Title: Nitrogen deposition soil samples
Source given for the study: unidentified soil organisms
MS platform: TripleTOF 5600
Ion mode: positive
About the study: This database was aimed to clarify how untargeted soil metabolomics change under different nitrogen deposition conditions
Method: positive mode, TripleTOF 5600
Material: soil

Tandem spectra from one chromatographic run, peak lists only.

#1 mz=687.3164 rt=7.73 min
(137.0559,10), (163.0741,9), (199.0671,3), (223.1441,10), (279.2368,16), (289.1009,16), (290.0895,6), (321.1086,25), (322.1168,42), (322.1358,13), (362.2351,13), (373.1920,9), (390.2033,18), (390.3149,23), (451.1521,87), (483.1468,5), (483.1692,38), (483.1878,100), (585.2288,17)

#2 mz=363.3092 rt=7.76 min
(146.0974,6), (170.0927,42), (186.1272,100), (346.1569,51)

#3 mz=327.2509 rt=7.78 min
(67.0523,3), (71.0888,7), (80.9720,4), (81.0694,11), (98.9843,57), (121.0133,3), (152.0609,4), (251.0468,3), (327.2494,100)

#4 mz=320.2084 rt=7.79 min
(95.0887,4), (118.9982,23), (121.0131,85), (203.0905,31), (272.1827,4), (274.2021,9), (285.1695,100), (302.1944,6)

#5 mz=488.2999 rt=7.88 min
(80.0520,4), (83.0851,4), (95.0875,5), (121.0644,3), (175.1529,3), (243.2430,5), (299.2570,100), (379.2302,6), (435.3285,3), (453.3704,3), (471.3493,3)

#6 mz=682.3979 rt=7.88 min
(96.0445,16), (111.0792,5), (126.0531,32), (133.0825,8), (144.0657,54), (336.2863,32), (336.3113,8), (348.2766,25), (348.3030,31), (358.3652,23), (358.3798,12), (359.3846,8), (382.3847,26), (382.4082,17), (396.3134,100), (414.3109,60), (414.3309,73), (443.3410,37), (646.6335,94), (646.6495,61), (664.6526,17), (682.4061,68)

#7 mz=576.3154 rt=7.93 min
(95.0868,8), (111.0445,8), (155.0121,28), (175.1467,14), (261.2312,21), (277.2241,13), (281.2495,40), (298.3493,14), (299.2402,25), (299.2574,100), (523.2837,6), (532.4175,88), (541.2873,6), (559.2948,6)

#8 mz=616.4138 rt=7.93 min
(89.0606,39), (105.0672,84), (599.4278,100), (616.4205,51)

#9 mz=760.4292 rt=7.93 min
(99.1166,6), (109.0303,13), (127.0450,7), (145.0502,15), (286.2350,5), (383.2798,86), (384.3236,6), (401.2912,100), (665.5841,35), (665.5981,39)

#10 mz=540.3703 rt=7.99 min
(97.0997,3), (217.1031,3), (228.2307,100), (249.1750,3), (263.2383,3), (337.2655,5), (522.4535,10), (523.3840,5), (523.4243,7)

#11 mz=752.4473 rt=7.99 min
(73.0294,1), (103.0748,14), (115.0798,2), (147.1090,2), (191.0774,5), (207.0882,1), (221.0866,13), (228.2264,3), (228.2339,5), (437.1815,3), (525.2808,3), (623.4858,5), (734.5220,2), (735.3797,2), (752.4536,100)

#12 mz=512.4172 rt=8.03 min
(45.0375,5), (57.0697,3), (85.1035,12), (89.0604,45), (101.0608,5), (133.0852,28), (169.1951,5), (177.1123,17), (213.2172,5), (257.2461,14), (327.2043,33), (495.3842,100), (512.4210,63)

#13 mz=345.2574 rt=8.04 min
(41.0451,4), (57.0722,52), (81.0762,12), (98.9815,4), (100.0732,14), (111.0436,20), (155.0745,7), (156.1371,100), (175.1427,10)

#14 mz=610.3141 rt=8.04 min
(80.0497,55), (109.0979,9), (119.0850,53), (133.0582,8), (133.0665,20), (174.1403,6), (221.0887,32), (263.1223,14), (267.0012,30), (280.2622,15), (281.0557,16), (297.2486,8), (298.2722,8), (326.9705,4), (333.2362,20), (355.0711,39), (397.2055,4), (400.9865,4), (531.2764,100), (610.3069,5)

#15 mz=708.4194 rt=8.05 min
(103.0757,12), (147.0489,5), (221.0837,8), (265.1137,2), (348.2543,2), (413.2481,8), (473.3508,4), (708.4223,100)

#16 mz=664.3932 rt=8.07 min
(59.0508,8), (103.0746,10), (147.0445,3), (147.0981,3), (184.0778,1), (213.1679,2), (221.0889,2), (251.1084,4), (267.1022,1), (295.1182,3), (345.1393,2), (353.1252,6), (664.3914,100)

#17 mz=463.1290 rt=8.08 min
(73.0479,8), (133.0119,3), (149.0434,8), (207.0330,49), (223.0634,48), (225.0358,3), (248.9899,8), (265.0211,12), (266.9952,19), (281.0503,100), (297.0835,15), (299.0609,5), (355.0674,31)

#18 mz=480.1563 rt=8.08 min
(73.0473,5), (149.0423,9), (207.0314,53), (223.0627,61), (248.9867,5), (265.0192,11), (267.0008,17), (281.0498,100), (297.0820,26), (341.0111,6), (355.0690,24), (371.1011,13), (429.0834,5)

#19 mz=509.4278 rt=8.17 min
(57.0724,6), (69.0698,4), (72.0892,3), (81.0687,7), (83.0867,3), (84.0888,7), (93.0744,5), (95.0827,5), (100.0759,6), (105.0716,4), (107.0900,6), (114.0949,4), (119.0847,10), (133.0951,11), (149.1349,7), (150.1379,5), (164.1595,9), (212.1629,51), (220.2184,34), (230.1783,25), (236.1475,6), (238.2256,4), (245.2220,23), (254.2488,47), (255.2539,100), (256.2580,40), (263.2372,15), (280.2605,20), (280.2733,9), (337.2625,22), (337.2831,17)

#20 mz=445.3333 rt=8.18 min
(69.0735,100), (93.0655,87), (95.0807,23), (149.1323,29), (159.1092,46), (182.0817,97), (183.1162,33), (373.3413,70)

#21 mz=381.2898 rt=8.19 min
(67.0566,5), (94.0652,20), (95.0876,9), (136.1174,4), (213.1011,56), (255.1424,19), (255.1541,18), (297.2024,34), (339.2502,100), (364.3233,17), (381.2858,43)

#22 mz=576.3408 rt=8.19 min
(59.0504,5), (69.0678,1), (80.0483,5), (103.0731,6), (103.0789,10), (104.1093,4), (145.0996,3), (147.1003,22), (163.0611,8), (187.0979,4), (207.0866,9), (221.0905,3), (576.3418,100)

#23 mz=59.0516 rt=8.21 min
(42.0127,8), (42.0173,3), (43.0201,100), (44.0280,4), (53.0038,4)

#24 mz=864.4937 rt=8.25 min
(85.0657,5), (127.0386,28), (155.1090,4), (211.0950,100), (295.1607,4), (313.1611,6), (415.2327,95), (829.4924,5), (864.4973,10)

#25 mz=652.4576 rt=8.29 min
(67.0563,6), (85.0643,7), (93.0754,4), (95.0875,16), (97.0976,5), (107.0516,4), (133.0642,40), (133.0726,10), (135.0810,13), (142.1213,7), (145.0642,22), (147.0808,21), (147.1282,4), (149.1353,13), (151.1493,7), (159.0784,5), (163.0760,29), (165.0921,14), (181.0816,10), (181.0971,7), (184.0341,7), (189.1575,5), (207.1018,20), (239.1121,17), (245.2292,31), (249.1557,11), (263.2391,85), (280.2616,100), (302.2312,11), (302.2478,49), (313.1367,13), (372.1428,7), (373.1584,18), (373.1824,19), (373.2307,14), (373.2641,11)

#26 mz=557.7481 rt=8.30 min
(69.0713,7), (81.0657,13), (86.0990,16), (95.0824,10), (97.1078,11), (104.1076,44), (119.0895,15), (124.9971,25), (133.1026,10), (135.1140,10), (147.1194,10), (149.0255,20), (159.1120,7), (161.1289,11), (165.1664,4), (166.0671,7), (177.1639,7), (184.0723,77), (184.1719,4), (205.0830,20), (245.2344,31), (261.2195,52), (263.2368,45), (278.2530,51), (279.1642,46), (280.2616,100), (303.2566,7), (304.2519,19)

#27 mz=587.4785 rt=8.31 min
(184.1700,8), (299.2357,4), (308.2512,14), (337.1890,100), (447.8418,9), (570.4377,19)

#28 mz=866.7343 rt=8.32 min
(91.0576,4), (135.1222,5), (207.0959,6), (263.2331,29), (337.1974,79), (447.8433,38), (447.8682,13), (448.3550,13), (587.4800,100), (813.5281,34)

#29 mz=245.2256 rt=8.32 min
(55.0585,14), (57.0722,4), (65.0396,12), (67.0553,31), (69.0701,13), (77.0404,37), (79.0551,41), (81.0710,45), (83.0881,12), (91.0554,100), (93.0705,58), (95.0860,43), (105.0694,85), (107.0837,44), (109.1028,21), (115.0577,5), (117.0708,17), (119.0856,69), (120.0893,3), (121.1010,24), (123.1183,5), (131.0825,19), (133.1013,40), (135.1168,8), (145.0996,8), (147.1153,31), (149.1307,11), (161.1309,31), (163.1500,19), (175.1451,17), (177.1578,6), (177.1700,4), (203.1795,8), (245.2237,72)

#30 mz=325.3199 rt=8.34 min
(46.0684,100), (67.0579,10), (69.0721,7), (79.0533,14), (81.0727,13)

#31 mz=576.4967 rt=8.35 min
(67.0549,4), (95.0844,7), (109.0989,9), (111.1133,3), (119.0824,5), (123.1154,6), (133.0977,7), (135.1186,7), (137.1324,6), (142.1212,10), (163.1442,7), (196.1738,3), (245.2265,18), (263.2391,57), (279.2420,16), (280.2637,100), (297.2428,6), (297.2534,4), (491.3417,5), (541.3967,5)

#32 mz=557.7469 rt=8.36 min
(69.0731,13), (81.0702,14), (95.0835,8), (109.0695,4), (123.1151,9), (135.1160,14), (149.0238,49), (173.1338,11), (243.2160,25), (261.2202,100), (263.2365,78), (278.2412,30), (278.2534,13), (279.1668,70), (280.2614,67), (430.8871,33)

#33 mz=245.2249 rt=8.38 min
(41.0420,3), (43.0634,4), (55.0548,15), (65.0368,15), (67.0554,50), (69.0711,11), (72.9359,7), (77.0394,14), (79.0554,60), (81.0711,42), (85.0977,5), (91.0544,100), (92.0619,3), (93.0697,48), (95.0861,47), (103.0524,4), (105.0705,60), (107.0844,35), (109.0992,16), (119.0847,46), (121.1004,30), (123.1134,6), (131.0838,9), (133.1017,41), (135.1155,23), (147.1178,28), (149.1319,21), (159.1140,4), (161.1320,39), (163.1488,20), (175.1472,49), (177.1572,4), (203.1779,5), (203.1869,5), (217.1978,6), (245.2288,83)

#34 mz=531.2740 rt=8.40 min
(83.0495,5), (107.0850,6), (119.0851,100), (129.0567,5), (133.0646,23), (135.0833,5), (224.1259,12), (252.1531,15), (263.1309,14)

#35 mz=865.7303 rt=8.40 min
(306.7238,9), (307.2246,100), (307.7214,9), (325.2758,31), (326.2832,11), (337.1737,8), (446.3523,24), (446.8504,68), (447.3462,31), (586.3442,40), (586.4812,61), (586.5286,11), (586.9675,7)

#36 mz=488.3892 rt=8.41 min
(80.0480,5), (109.1001,8), (121.1021,4), (159.1165,5), (161.1326,5), (162.1175,3), (165.0903,5), (187.1445,4), (203.1791,7), (236.1486,100), (263.2351,4), (325.2622,7), (361.3110,22), (379.3037,5), (453.3383,33), (453.3741,6), (470.3605,7), (470.3802,25), (470.4012,34)

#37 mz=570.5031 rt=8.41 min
(105.0717,4), (107.0485,5), (135.1202,3), (145.0678,3), (147.1186,3), (151.1131,4), (177.1104,4), (181.0865,5), (242.2467,7), (290.3398,8), (291.2462,100), (291.7495,39), (302.2303,47), (430.8770,43), (431.3782,30), (439.8822,18), (553.4243,3), (570.5033,50)

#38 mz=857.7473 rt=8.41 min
(299.2386,100), (299.7407,14), (437.4771,6), (438.8651,81), (439.3615,33), (578.4962,66), (578.9917,27), (579.0153,4), (579.2882,3), (718.1070,9), (718.6271,10)

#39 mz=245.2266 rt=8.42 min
(41.0414,6), (43.0552,5), (55.0550,9), (65.0401,4), (67.0556,32), (69.0712,14), (77.0388,25), (79.0546,51), (81.0710,49), (83.0883,11), (91.0547,100), (93.0696,51), (95.0851,45), (103.0545,8), (105.0689,69), (107.0856,21), (109.1009,21), (117.0699,8), (119.0842,44), (121.1002,32), (125.1307,4), (131.0849,9), (133.1006,37), (135.1168,12), (145.1003,9), (147.1159,26), (149.1308,10), (161.1332,27), (163.1500,11), (175.1453,18), (177.1622,6), (189.1630,11), (203.1774,14), (245.2229,60)

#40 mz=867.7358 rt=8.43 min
(72.0442,4), (94.0758,5), (126.0907,11), (137.1354,8), (142.1230,6), (150.1015,8), (170.0153,7), (178.1713,20), (186.0252,5), (262.2252,6), (263.1760,12), (263.2340,22), (279.2545,4), (280.2640,30), (309.1321,12), (328.2964,12), (336.1805,12), (337.1907,70), (338.1896,52), (339.1891,100), (340.2121,3), (448.3531,47), (448.8273,11), (448.8489,47), (449.3406,14), (490.4550,11), (587.9687,52), (587.9904,8), (588.4322,4), (588.4647,43), (588.4828,25), (588.4916,12), (588.9810,41), (728.1052,21)
